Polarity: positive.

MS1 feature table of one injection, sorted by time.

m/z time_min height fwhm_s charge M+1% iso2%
692.031 1.62 5.3e1 9 - - -
576.006 1.63 6.6e1 9 1 29 -
397.991 1.63 5.5e1 7 - - -
692.021 1.63 4.8e1 5 - - -
1052.056 1.63 4.7e1 4 1 43 53
639.118 1.64 1.2e2 5 - - -
1052.079 1.65 6.2e1 5 - - -
397.985 1.65 5.6e1 4 - - -
302.067 1.65 3.7e1 5 - - -
304.039 1.66 8.6e1 14 - - -
308.084 1.67 6.7e1 4 - - -
335.001 1.67 3.9e1 13 - - -
211.962 1.70 9.9e1 6 - - -
256.965 1.70 4.5e1 4 - - -
228.006 1.70 4.4e1 6 - - -
256.126 1.71 6.0e1 6 - - -
229.974 1.71 3.3e1 4 - - -
215.941 1.71 3.3e1 4 - - -
228.965 1.72 1.1e2 6 - - -
436.134 1.74 8.8e1 8 - - -
308.088 1.75 6.3e1 6 - - -
141.958 1.76 1.2e2 33 - - -
454.141 1.77 3.2e1 10 - - -
145.930 1.78 3.2e1 6 - - -
286.089 1.80 5.4e1 5 - - -
410.119 1.83 3.6e1 6 - - -
173.138 1.84 7.0e1 4 1 14 -
458.133 1.84 3.2e1 2 - - -
482.099 1.88 5.5e1 4 - - -
312.126 1.89 7.8e1 3 - - -
164.109 1.89 7.3e1 4 - - -
308.082 1.89 6.4e1 7 - - -
101.022 1.89 5.8e1 4 - - -
136.074 1.89 1.3e2 4 - - -
613.161 1.89 1.2e2 3 - - -
484.114 1.89 6.1e1 5 - - -
307.578 1.89 4.9e1 5 1 23 -
188.996 1.89 3.6e1 4 - - -
113.023 1.90 6.7e1 4 - - -
147.044 1.90 3.7e1 4 - - -
328.124 1.91 5.6e1 3 - - -
170.046 1.91 4.7e1 4 - - -
313.032 1.92 4.1e1 4 - - -
241.150 1.93 6.1e1 11 - - -
414.157 1.95 1.4e2 3 - - -
286.090 1.96 8.3e1 5 - - -
265.083 1.98 1.6e2 3 - - -
133.105 1.98 4.6e1 3 - - -
176.036 2.00 7.1e1 5 - - -
130.966 2.00 5.9e1 21 - - -
138.090 2.02 7.2e1 3 - - -
1063.329 2.02 3.8e1 4 1 58 -
757.240 2.03 4.2e1 4 - - -
955.261 2.03 3.4e1 2 - - -
180.067 2.05 3.5e1 4 - - -
152.055 2.05 3.4e1 3 - - -
130.968 2.05 5.9e1 3 - - -
127.037 2.05 4.4e1 9 - - -
392.103 2.06 8.1e1 4 - - -
133.106 2.06 6.6e1 3 - - -
757.227 2.06 5.4e1 6 - - -
366.132 2.07 7.7e1 6 - - -
380.108 2.07 6.3e1 4 - - -
1081.339 2.08 5.4e1 7 - - -
919.289 2.09 8.5e1 13 - - -
366.128 2.09 5.6e1 4 - - -
241.150 2.09 4.4e1 4 - - -
775.247 2.09 4.4e1 7 - - -
536.254 2.09 4.1e1 4 - - -
757.234 2.11 6.4e1 4 - - -
1063.322 2.11 5.3e1 4 - - -
186.953 2.11 3.9e1 5 - - -
1225.380 2.11 5.8e1 11 - - -
158.001 2.13 7.9e1 29 - - -
186.957 2.13 5.4e1 26 - - -
128.950 2.14 6.3e1 19 1 13 -
102.014 2.14 3.4e1 7 - - -
920.284 2.15 3.3e1 9 - - -
158.960 2.16 1.2e2 30 1 14 -
130.966 2.17 6.7e1 7 - - -
113.963 2.18 1.3e2 29 - - -
342.137 2.18 1.1e2 3 - - -
130.007 2.18 3.3e1 19 - - -
145.932 2.18 3.3e1 3 - - -
286.088 2.20 1.0e2 3 - - -
721.065 2.22 1.3e2 6 - - -
332.054 2.22 1.1e2 4 - - -
705.100 2.22 1.1e2 5 - - -
590.026 2.22 1.1e2 3 - - -
723.068 2.22 5.8e1 5 - - -
412.001 2.22 4.6e1 3 - - -
1095.118 2.23 1.4e2 4 1 101 42
1064.162 2.23 7.5e1 5 - - -
1517.157 2.23 5.1e1 3 - - -
1510.235 2.23 5.0e1 3 - - -
1548.119 2.23 4.2e1 3 - - -
1437.197 2.23 4.2e1 3 - - -
1493.206 2.24 1.2e2 2 1 75 -
132.379 2.24 1.2e2 3 - - -
1144.115 2.24 9.5e1 5 1 52 52
931.056 2.24 8.3e1 5 1 46 40
1786.282 2.24 7.8e1 2 1 93 102
1093.113 2.24 7.4e1 5 - - -
1866.250 2.24 6.3e1 3 - - -
1137.175 2.24 6.0e1 4 - - -
1430.273 2.24 5.3e1 3 - - -
456.152 2.24 5.2e1 5 - - -
1840.225 2.24 5.0e1 3 - - -
1065.148 2.24 4.7e1 4 - - -
276.083 2.24 4.5e1 6 - - -
127.038 2.24 3.5e1 6 - - -
1333.294 2.24 3.4e1 3 - - -
1467.166 2.25 9.1e1 3 1 73 -
587.189 2.25 8.6e1 3 - - -
145.048 2.25 7.0e1 4 - - -
1224.160 2.25 6.4e1 4 1 59 -
1466.162 2.25 6.1e1 3 - - -
851.101 2.25 6.0e1 3 1 39 -
316.080 2.25 5.1e1 6 - - -
1175.086 2.25 3.4e1 3 1 51 -
609.086 2.26 7.7e1 4 - - -
764.130 2.26 5.4e1 4 - - -
722.063 2.26 4.9e1 6 - - -
1386.194 2.26 3.6e1 3 - - -
720.056 2.27 8.8e1 6 - - -
412.004 2.27 5.6e1 4 - - -
785.060 2.27 4.3e1 5 - - -
693.102 2.27 3.9e1 5 - - -
706.097 2.27 3.6e1 5 - - -
692.103 2.27 5.4e1 6 - - -
707.097 2.27 3.5e1 4 - - -
348.015 2.28 1.5e2 8 - - -
318.055 2.28 1.3e2 5 - - -
429.972 2.30 4.9e1 4 - - -
418.131 2.30 4.8e1 4 - - -
613.187 2.32 5.7e1 3 - - -
469.145 2.32 4.1e1 3 - - -
757.226 2.32 3.3e1 5 - - -
286.135 2.33 8.7e1 4 - - -
919.294 2.33 3.7e1 6 - - -
186.954 2.35 4.4e1 4 - - -
386.127 2.37 1.4e2 3 - - -
224.075 2.37 1.3e2 3 - - -
174.092 2.37 7.1e1 3 - - -
325.137 2.37 3.9e1 3 - - -
308.095 2.37 3.8e1 6 - - -
201.122 2.38 7.3e1 2 - - -
128.950 2.39 6.0e1 16 - - -
102.013 2.40 3.6e1 4 - - -
130.008 2.41 3.7e1 13 - - -
117.037 2.43 8.8e1 4 - - -
508.137 2.43 6.5e1 4 - - -
303.987 2.44 1.4e2 3 - - -
360.128 2.44 1.3e2 2 - - -
117.035 2.44 9.6e1 3 - - -
181.050 2.44 7.9e1 3 - - -
163.042 2.44 6.8e1 3 - - -
164.068 2.44 6.2e1 3 - - -
135.048 2.44 6.1e1 3 - - -
197.045 2.44 6.0e1 4 - - -
125.022 2.46 1.2e2 3 - - -
111.039 2.46 4.9e1 3 - - -
247.125 2.47 1.4e2 2 - - -
391.085 2.47 1.0e2 5 - - -
138.051 2.47 7.9e1 3 - - -
357.991 2.47 6.6e1 4 - - -
143.034 2.48 7.3e1 5 - - -
391.080 2.49 1.4e2 4 - - -
365.051 2.49 3.6e1 4 - - -
103.075 2.49 3.9e1 2 - - -
320.015 2.50 8.7e1 3 - - -
335.088 2.50 3.4e1 5 - - -
127.038 2.53 1.4e2 3 - - -
311.073 2.53 1.2e2 4 1 17 -
327.043 2.53 1.2e2 2 - - -
599.150 2.53 4.7e1 2 - - -
109.027 2.54 6.8e1 3 - - -
223.052 2.54 3.4e1 3 - - -
385.101 2.55 4.9e1 2 - - -
310.077 2.55 4.0e1 4 - - -
454.166 2.57 9.3e1 3 - - -
485.208 2.57 8.4e1 3 - - -
131.048 2.57 7.2e1 3 - - -
149.058 2.57 5.8e1 3 - - -
103.052 2.57 5.4e1 2 - - -
121.083 2.58 1.2e2 4 - - -
550.269 2.59 1.1e2 3 1 30 -
163.981 2.62 7.6e1 3 - - -
141.958 2.63 8.9e1 62 - - -
130.965 2.63 7.4e1 63 - - -
128.952 2.64 5.7e1 10 - - -
384.108 2.65 1.5e2 3 - - -
158.080 2.65 1.2e2 4 - - -
358.087 2.65 7.6e1 5 - - -
102.012 2.65 3.9e1 8 - - -
710.198 2.66 1.2e2 3 1 34 -
312.128 2.67 5.0e1 3 - - -
127.037 2.67 3.6e1 4 - - -
178.088 2.68 7.5e1 2 - - -
161.061 2.68 5.5e1 3 - - -
